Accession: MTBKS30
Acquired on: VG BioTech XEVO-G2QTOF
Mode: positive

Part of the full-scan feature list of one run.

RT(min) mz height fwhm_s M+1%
12.77 251.139 8.0e2 1 -
12.77 138.055 7.3e2 1 -
12.77 409.184 6.9e2 1 -
12.77 158.117 6.6e2 1 -
12.77 153.035 6.2e2 1 -
12.77 183.979 6.0e2 1 -
12.77 113.107 5.5e2 1 -
12.77 382.925 5.2e2 1 -
12.77 978.553 5.2e2 1 -
12.77 438.045 4.9e2 1 -
12.77 182.023 4.6e2 1 -
12.77 961.577 4.5e2 1 -
12.77 226.015 4.0e2 1 -
12.77 366.127 3.8e2 1 -
12.78 752.515 8.3e2 1 -
12.78 948.513 6.4e2 1 81
12.78 136.063 6.3e2 2 -
12.78 125.970 5.7e2 1 -
12.78 116.071 5.3e2 1 -
12.78 132.139 4.4e2 1 -
12.78 201.018 4.1e2 1 -
12.78 425.152 3.9e2 1 -
12.78 141.958 1.1e3 1 -
12.78 954.595 9.0e2 1 -
12.78 109.522 8.4e2 2 -
12.78 89.506 7.8e2 0 -
12.78 127.039 7.5e2 1 -
12.78 176.011 6.8e2 0 -
12.78 183.960 5.3e2 1 -
12.78 145.049 5.4e2 1 -
12.78 714.552 4.5e2 2 39
12.78 447.041 6.1e2 1 -
12.78 355.935 5.1e2 1 -
12.78 236.990 4.5e2 1 -
12.78 313.903 8.0e2 1 -
12.78 221.995 6.4e2 1 -
12.78 668.317 5.9e2 1 64
12.78 498.750 4.8e2 1 45
12.78 304.896 4.8e2 1 -
12.78 176.970 4.4e2 1 -
